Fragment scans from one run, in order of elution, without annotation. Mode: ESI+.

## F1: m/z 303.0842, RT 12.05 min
m/z,Abund
72.082,14.5
86.097,13.1
102.055,7.1
133.938,6.7
144.065,7.4
236.059,11.7
254.070,12.8
269.959,6.8
285.072,10.3
303.082,100.0

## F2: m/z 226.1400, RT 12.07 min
m/z,Abund
60.045,3.9
71.050,6.4
136.075,2.3
138.091,21.3
150.054,2.2
166.086,3.6
208.132,100.0
226.143,38.6

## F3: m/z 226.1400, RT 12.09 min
m/z,Abund
60.045,4.9
71.050,5.5
138.091,20.9
150.055,2.3
166.086,2.9
184.085,3.1
208.132,100.0
226.143,36.6

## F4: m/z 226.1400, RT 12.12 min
m/z,Abund
60.045,6.4
71.050,7.1
136.075,3.1
138.091,22.0
150.054,2.2
166.086,4.7
184.086,3.6
208.133,100.0
226.143,40.6

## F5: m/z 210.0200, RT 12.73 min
m/z,Abund
59.050,1.0
119.049,2.3
120.081,3.1
121.084,6.7
125.071,3.8
126.074,4.1
151.075,47.5
154.069,1.1
164.016,16.6
167.089,1.4
168.101,3.5
182.027,2.7
192.011,47.1
210.021,100.0

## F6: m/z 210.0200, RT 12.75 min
m/z,Abund
120.081,2.1
121.084,7.6
125.071,2.2
126.074,3.1
151.075,25.8
154.069,0.8
164.016,16.6
167.089,0.9
168.102,1.0
182.026,1.9
192.011,41.0
210.021,100.0

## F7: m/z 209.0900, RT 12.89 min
m/z,Abund
120.081,100.0
125.071,32.7
131.049,3.1
149.059,3.2
153.065,8.4
163.086,4.7
166.086,24.6
181.133,2.4

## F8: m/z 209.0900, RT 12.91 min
m/z,Abund
120.081,100.0
125.071,23.7
131.049,3.0
149.059,2.5
153.065,6.0
163.086,4.2
166.086,24.5

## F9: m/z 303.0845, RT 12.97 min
m/z,Abund
51.932,5.0
86.097,10.7
102.055,6.1
132.102,12.6
144.065,6.8
197.178,6.8
205.820,7.3
285.075,14.9
303.082,100.0

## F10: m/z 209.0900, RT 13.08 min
m/z,Abund
120.081,100.0
125.071,33.0
131.049,2.7
149.059,3.1
153.065,8.4
163.086,4.7
166.086,26.0
181.133,3.1

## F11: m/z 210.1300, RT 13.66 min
m/z,Abund
70.066,0.9
125.071,25.6
126.074,27.1
150.055,1.0
151.075,1.8
153.065,5.5
154.069,8.5
164.016,0.6
164.070,0.6
164.126,0.6
182.136,1.8
192.011,0.6
192.137,0.6
210.131,100.0

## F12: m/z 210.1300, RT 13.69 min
m/z,Abund
70.066,1.7
125.071,25.5
126.074,29.9
150.055,2.1
151.075,3.0
153.065,6.8
154.069,9.4
210.131,100.0

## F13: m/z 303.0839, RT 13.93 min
m/z,Abund
86.097,11.1
102.055,10.0
132.102,10.7
164.000,7.9
257.093,10.2
280.149,7.6
285.074,10.3
303.083,100.0

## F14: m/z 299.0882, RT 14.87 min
m/z,Abund
60.003,5.3
70.066,5.8
132.102,100.0
133.105,6.5
172.006,96.2
237.031,7.7
242.042,10.2
283.108,12.6

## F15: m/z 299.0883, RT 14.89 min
m/z,Abund
82.016,4.0
84.045,4.9
99.032,4.9
114.091,4.4
115.967,4.1
132.102,100.0
171.022,7.6
172.005,89.2
206.170,4.4
213.065,5.6
237.032,17.7
265.907,4.7
283.106,11.2
294.030,4.8

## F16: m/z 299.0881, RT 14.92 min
m/z,Abund
61.068,3.6
66.887,3.7
84.045,4.8
132.102,99.0
133.105,4.3
171.022,4.1
172.006,100.0
196.005,4.9
231.071,4.6
237.032,19.7
283.107,8.5

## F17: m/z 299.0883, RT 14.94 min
m/z,Abund
84.045,4.8
102.848,3.3
132.101,93.8
133.105,6.5
134.106,4.0
171.022,5.2
172.005,100.0
173.009,4.4
196.006,9.0
209.038,17.9
217.048,5.9
237.032,18.3
255.044,5.4
280.307,3.9
283.107,6.7

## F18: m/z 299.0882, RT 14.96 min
m/z,Abund
70.066,2.8
84.045,4.3
132.102,100.0
133.105,5.0
171.022,6.0
172.006,100.0
209.037,4.1
217.049,5.0
237.032,17.7
242.042,7.2
259.309,3.2
283.106,7.3

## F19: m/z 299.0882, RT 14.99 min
m/z,Abund
60.993,2.8
84.045,4.6
132.102,75.3
171.022,5.7
172.006,100.0
206.905,3.1
209.038,5.9
213.009,3.1
237.033,14.9
242.042,5.0
283.037,4.3

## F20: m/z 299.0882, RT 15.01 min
m/z,Abund
84.045,7.3
91.103,2.2
108.966,2.1
132.102,57.7
159.903,2.1
171.022,8.3
172.006,100.0
209.037,9.5
237.031,17.7
242.042,3.9
255.042,3.3
283.039,2.3
283.106,4.7

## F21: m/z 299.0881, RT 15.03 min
m/z,Abund
51.057,2.3
84.045,10.7
90.977,3.0
132.102,52.5
171.022,5.3
172.006,100.0
209.038,12.1
217.757,2.5
237.032,15.8
242.043,5.1
255.044,5.3
283.038,3.9
283.106,3.6

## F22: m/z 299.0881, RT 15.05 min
m/z,Abund
84.045,6.7
132.102,38.6
171.022,11.7
172.006,100.0
196.006,2.5
209.038,8.0
237.032,13.3
242.040,3.4
255.043,7.4
283.037,4.0
283.105,2.4

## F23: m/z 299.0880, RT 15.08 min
m/z,Abund
84.045,4.2
85.028,2.6
132.101,36.7
161.858,3.0
171.022,11.3
172.006,100.0
189.963,3.0
209.036,9.0
237.033,13.8
283.038,4.9
283.107,3.7

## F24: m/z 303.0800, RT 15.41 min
m/z,Abund
52.062,3.9
144.102,17.6
190.031,33.3
200.793,3.6
213.846,3.2
215.067,6.3
215.107,5.5
219.114,3.9
241.083,6.6
257.094,4.6
285.072,35.8
303.083,100.0

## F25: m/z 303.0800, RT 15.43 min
m/z,Abund
85.032,2.6
104.911,3.1
111.134,3.0
144.102,11.4
185.037,2.7
190.031,25.8
192.088,2.9
197.057,3.5
201.168,2.6
215.068,10.8
223.072,2.7
241.082,11.7
285.073,35.1
303.082,100.0

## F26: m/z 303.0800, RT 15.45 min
m/z,Abund
104.006,3.0
109.059,3.0
111.076,3.4
159.902,2.9
165.868,3.2
190.031,24.8
215.068,15.8
228.243,3.2
241.082,6.5
285.072,24.3
303.082,100.0

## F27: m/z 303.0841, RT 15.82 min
m/z,Abund
86.097,4.9
166.106,4.7
190.031,23.7
199.194,5.4
218.062,8.5
226.146,6.6
285.074,19.6
295.849,5.1
303.083,100.0

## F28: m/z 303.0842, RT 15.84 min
m/z,Abund
57.046,5.6
69.035,6.8
74.007,6.4
86.097,8.0
109.982,6.9
130.050,11.6
190.031,15.3
215.067,7.7
241.085,8.2
259.905,6.7
285.075,16.6
303.083,100.0

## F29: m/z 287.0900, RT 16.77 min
m/z,Abund
56.965,3.6
70.066,4.1
86.097,4.0
116.002,5.3
116.071,28.5
130.063,3.4
144.102,8.7
220.064,100.0
227.071,5.3
238.074,52.9
287.090,18.8

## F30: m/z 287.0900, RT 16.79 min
m/z,Abund
57.923,2.6
70.066,2.7
86.097,3.3
116.071,20.5
119.001,3.7
134.012,5.6
144.102,12.9
159.895,3.0
202.053,5.8
209.048,3.0
216.031,3.0
220.064,100.0
238.073,36.0
287.091,13.8

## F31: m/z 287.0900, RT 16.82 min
m/z,Abund
50.072,3.9
64.914,3.2
68.052,3.5
70.066,4.5
112.076,4.8
116.071,32.8
119.002,4.4
144.101,16.3
196.957,3.9
220.064,100.0
238.073,43.2
287.089,6.1

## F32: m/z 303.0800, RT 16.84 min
m/z,Abund
52.035,4.4
144.101,7.0
150.809,5.6
190.031,100.0
218.026,6.5
236.036,9.5
257.091,11.2
303.084,29.4

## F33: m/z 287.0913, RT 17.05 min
m/z,Abund
65.961,3.4
70.066,4.3
73.090,3.7
116.071,100.0
128.107,17.3
144.102,44.7
227.070,9.5
287.090,37.5

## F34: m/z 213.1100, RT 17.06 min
m/z,Abund
83.050,3.8
97.029,4.8
111.081,2.2
123.080,3.1
139.039,100.0
139.075,14.9
139.111,2.8
167.106,3.7
169.085,6.9
195.101,22.1
213.111,18.3

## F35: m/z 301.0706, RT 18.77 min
m/z,Abund
51.906,5.5
62.038,5.2
131.150,6.6
189.053,6.9
191.070,14.6
213.054,7.8
217.049,100.0
224.074,6.8
231.064,99.1
235.060,42.9
259.060,29.8
273.075,14.9
283.060,12.9
294.919,6.5
301.068,57.6

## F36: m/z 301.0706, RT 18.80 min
m/z,Abund
191.070,27.7
213.054,8.1
217.049,95.8
231.064,100.0
231.884,6.3
235.060,45.0
245.129,9.0
259.060,31.2
273.075,29.1
283.060,10.0
301.068,58.9

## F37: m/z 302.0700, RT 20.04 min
m/z,Abund
189.054,2.4
190.057,4.8
217.049,33.2
218.052,100.0
244.032,4.3
260.063,13.3
284.062,7.8
302.073,16.0

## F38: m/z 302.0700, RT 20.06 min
m/z,Abund
130.065,2.2
189.054,2.1
190.057,5.1
217.049,34.5
218.052,100.0
244.031,4.3
260.063,10.6
284.062,7.8
302.073,15.2

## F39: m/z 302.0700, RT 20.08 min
m/z,Abund
130.065,2.0
189.053,2.2
190.057,4.7
217.049,34.4
218.052,100.0
244.031,4.1
259.058,2.3
260.063,12.8
284.062,8.4
302.073,14.1

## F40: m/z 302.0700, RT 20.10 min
m/z,Abund
189.053,2.5
190.057,4.8
217.049,32.1
218.052,100.0
244.031,5.3
260.062,11.2
284.062,8.5
302.073,14.5

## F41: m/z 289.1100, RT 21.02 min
m/z,Abund
59.066,2.1
67.959,2.1
146.096,11.7
163.076,2.6
164.106,30.1
174.091,12.0
196.080,2.5
198.099,4.8
243.149,26.2
266.136,3.0
271.143,100.0

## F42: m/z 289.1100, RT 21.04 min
m/z,Abund
131.049,2.3
146.096,13.3
147.917,2.1
164.106,28.6
174.091,9.9
195.076,2.6
198.100,2.9
243.148,27.2
271.143,100.0

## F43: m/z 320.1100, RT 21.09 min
m/z,Abund
111.008,42.3
151.038,24.8
152.042,24.0
167.033,9.0
168.037,8.4
175.075,100.0
177.053,3.8
199.075,6.9
215.070,10.9
217.085,4.4
218.052,6.2
241.085,3.5
243.064,6.6
267.064,23.8
284.063,6.8
285.075,17.1
302.073,7.5
303.085,44.5

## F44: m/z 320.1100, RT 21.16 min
m/z,Abund
111.008,40.0
151.038,31.8
152.042,30.2
167.033,9.4
168.037,10.5
175.075,100.0
196.032,5.2
199.074,6.0
215.070,9.9
218.052,5.5
241.085,3.9
243.064,7.3
245.043,3.9
267.064,22.8
284.063,7.9
285.075,15.1
302.073,8.0
303.085,42.0

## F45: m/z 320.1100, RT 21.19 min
m/z,Abund
111.008,37.6
151.039,30.9
152.042,28.6
167.033,9.2
168.037,9.5
175.075,100.0
177.054,3.9
196.031,4.7
199.074,5.8
215.070,10.9
218.052,4.4
232.068,3.4
243.064,7.9
267.064,21.5
284.063,7.1
285.075,17.2
302.073,8.0
303.085,47.6

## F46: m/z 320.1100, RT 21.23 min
m/z,Abund
111.008,37.5
151.038,15.5
152.042,15.0
167.033,6.0
168.037,4.7
175.075,100.0
177.054,3.3
199.075,6.7
215.069,12.1
217.085,3.6
218.052,4.4
243.064,7.3
245.043,3.5
267.064,24.4
284.063,4.2
285.075,17.1
302.073,7.0
303.085,47.9

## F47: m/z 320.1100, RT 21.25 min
m/z,Abund
111.008,39.0
151.038,9.8
152.042,8.7
167.034,3.0
168.037,3.2
175.075,100.0
177.054,4.2
199.075,6.1
215.069,11.0
217.085,3.8
218.052,4.3
241.086,3.2
243.064,7.3
245.043,4.2
267.064,24.3
285.075,18.6
302.072,4.2
303.085,44.9

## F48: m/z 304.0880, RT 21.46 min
m/z,Abund
68.998,7.4
111.008,62.6
112.011,28.8
175.075,47.8
176.078,100.0
178.058,6.0
192.958,20.9
200.078,13.8
216.073,12.9
218.088,5.6
218.973,11.5
228.979,14.0
236.984,14.2
244.068,14.5
254.994,6.1
268.068,24.9
286.079,10.3
304.088,6.6

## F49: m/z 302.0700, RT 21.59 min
m/z,Abund
189.053,2.3
190.057,4.7
217.049,34.6
218.052,100.0
244.031,4.3
260.062,12.4
284.062,8.0
302.073,15.4

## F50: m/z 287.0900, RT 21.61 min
m/z,Abund
56.081,3.5
72.081,5.9
105.040,4.2
128.107,71.7
227.081,10.8
245.091,47.7
246.730,5.1
269.081,9.7
273.086,100.0

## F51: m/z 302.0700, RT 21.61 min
m/z,Abund
189.054,2.5
190.057,4.9
217.049,34.3
218.052,100.0
244.031,4.1
259.059,2.0
260.062,11.9
284.062,8.1
302.073,14.9

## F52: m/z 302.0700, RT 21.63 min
m/z,Abund
189.054,2.3
190.057,5.4
217.049,34.5
218.052,100.0
244.031,3.7
260.063,12.2
284.062,8.3
302.073,15.3

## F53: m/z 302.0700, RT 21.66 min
m/z,Abund
189.053,2.2
190.057,4.9
217.049,33.5
218.052,100.0
244.031,4.7
260.062,12.5
284.062,7.6
302.073,16.0

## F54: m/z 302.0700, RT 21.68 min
m/z,Abund
189.054,2.6
190.057,6.3
217.049,33.8
218.052,100.0
244.031,4.6
260.063,12.1
284.062,8.3
302.073,15.0

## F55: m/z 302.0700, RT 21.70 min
m/z,Abund
189.054,2.2
190.057,5.1
217.049,34.5
218.052,100.0
244.032,4.0
260.063,12.3
284.063,7.1
302.073,14.9

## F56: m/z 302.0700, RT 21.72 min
m/z,Abund
189.053,2.8
190.057,5.0
217.049,34.0
218.052,100.0
244.031,4.4
260.063,13.5
284.062,8.0
302.073,16.3

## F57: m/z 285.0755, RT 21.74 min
m/z,Abund
69.034,3.1
86.097,13.7
128.107,100.0
142.050,3.7
174.112,14.9
183.073,3.2
269.080,5.6

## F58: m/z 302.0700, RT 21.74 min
m/z,Abund
189.053,2.5
190.057,4.6
217.049,33.9
218.052,100.0
244.031,5.0
260.063,14.0
284.062,8.4
302.073,16.4

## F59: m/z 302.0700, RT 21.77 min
m/z,Abund
189.054,2.2
190.057,4.7
217.049,32.4
218.052,100.0
244.031,4.2
260.063,11.5
284.062,7.1
302.073,15.4

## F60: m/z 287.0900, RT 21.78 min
m/z,Abund
72.082,4.1
86.097,15.3
100.113,4.5
116.996,3.8
128.107,100.0
142.049,3.1
174.112,17.3
180.805,3.4
181.134,3.8
269.080,4.9
273.750,4.3

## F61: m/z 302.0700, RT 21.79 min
m/z,Abund
189.054,2.5
190.057,4.5
217.049,33.3
218.052,100.0
244.031,4.3
259.059,2.0
260.062,13.3
284.062,8.2
302.073,15.2

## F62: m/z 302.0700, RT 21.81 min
m/z,Abund
189.054,2.5
190.057,4.9
217.049,33.8
218.052,100.0
244.031,4.2
260.063,11.7
284.062,8.4
302.073,15.3

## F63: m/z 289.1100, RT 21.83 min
m/z,Abund
125.071,5.9
164.107,31.9
167.032,5.5
191.034,7.5
195.076,10.5
196.079,31.6
201.101,6.9
243.149,28.4
266.005,25.9
271.143,100.0
283.011,7.0
284.016,25.2

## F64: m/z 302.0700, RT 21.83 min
m/z,Abund
189.054,2.0
190.057,4.4
217.049,34.1
218.052,100.0
244.031,4.2
259.059,2.0
260.063,14.7
284.062,7.5
302.073,15.0

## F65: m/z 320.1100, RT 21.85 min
m/z,Abund
111.008,39.2
127.039,4.2
151.039,11.0
152.042,10.8
175.075,100.0
177.054,3.0
199.075,6.4
215.070,10.8
217.085,3.3
241.085,3.3
243.064,7.6
245.044,3.8
259.059,7.4
260.063,45.5
267.064,22.9
285.075,18.0
302.073,12.4
303.085,51.9

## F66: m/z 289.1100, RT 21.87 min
m/z,Abund
62.026,5.7
68.020,5.3
164.107,34.8
174.091,7.4
191.033,11.5
195.076,13.6
196.079,32.8
201.100,26.3
206.083,6.6
229.857,6.6
243.149,37.5
265.003,7.6
266.005,14.1
271.142,100.0
283.013,8.4
284.016,29.1

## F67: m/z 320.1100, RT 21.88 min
m/z,Abund
111.008,38.7
127.039,8.4
151.038,20.5
152.042,21.7
175.075,90.3
192.073,6.8
194.053,5.3
199.075,5.5
215.070,10.2
232.068,5.0
243.064,8.2
259.059,16.5
260.062,100.0
267.064,18.9
274.078,6.7
285.075,18.3
302.073,25.2
303.085,44.2

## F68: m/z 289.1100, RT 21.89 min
m/z,Abund
50.062,4.6
69.878,4.8
70.963,4.3
120.071,5.5
141.942,4.9
164.107,37.2
172.112,6.6
174.090,7.3
195.075,11.5
196.079,31.4
201.099,10.9
213.006,6.9
243.149,44.7
266.004,10.1
271.143,100.0
283.012,7.4
284.015,34.1

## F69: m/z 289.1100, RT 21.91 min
m/z,Abund
63.916,4.0
85.934,4.6
125.071,5.8
164.107,28.6
174.091,5.4
195.077,20.6
196.079,31.1
201.100,7.9
214.008,6.1
243.147,36.7
266.004,11.8
271.104,7.8
271.143,100.0
284.015,11.5

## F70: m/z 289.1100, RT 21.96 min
m/z,Abund
125.071,6.7
146.096,8.8
159.081,6.0
164.107,33.3
169.200,5.7
195.076,12.1
196.079,44.0
201.100,32.5
243.149,35.7
266.005,8.8
271.108,8.1
271.113,9.4
271.143,100.0
284.015,24.2

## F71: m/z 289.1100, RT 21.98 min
m/z,Abund
70.066,5.9
125.072,8.0
126.074,10.7
164.107,32.5
174.091,9.2
177.961,6.7
195.076,28.1
196.079,40.7
198.101,7.8
201.100,32.3
231.015,6.2
243.149,29.4
260.118,8.5
271.100,7.3
271.143,100.0
284.015,25.4

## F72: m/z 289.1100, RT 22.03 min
m/z,Abund
64.947,5.5
125.071,7.1
126.074,5.8
146.096,6.4
164.106,38.3
174.091,9.7
195.076,32.8
196.079,68.1
198.100,8.5
201.100,48.7
202.083,9.6
214.009,6.1
243.112,7.8
243.149,29.9
247.103,8.3
266.005,9.9
271.142,100.0
284.015,24.7

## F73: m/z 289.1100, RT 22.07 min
m/z,Abund
50.048,3.7
125.071,5.3
146.096,9.3
164.107,38.2
195.076,31.1
196.080,40.5
201.100,45.4
202.084,7.6
214.010,6.9
243.148,35.2
247.105,5.5
265.003,4.7
266.004,9.1
271.143,100.0
284.016,24.4

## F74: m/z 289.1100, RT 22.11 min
m/z,Abund
100.034,4.3
125.071,8.2
153.065,4.8
164.107,37.8
174.090,7.5
195.075,20.2
196.079,46.0
201.099,35.1
202.084,5.6
232.020,6.0
243.149,25.8
247.105,8.6
266.005,10.8
271.098,5.5
271.143,100.0
284.015,21.2

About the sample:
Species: Streptomyces coelicolor
Instrument: Diones UltiMate 3000
Preparation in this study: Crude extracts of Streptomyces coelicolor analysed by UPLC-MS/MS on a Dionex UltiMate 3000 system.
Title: Streptomyces data August 2019
MassIVE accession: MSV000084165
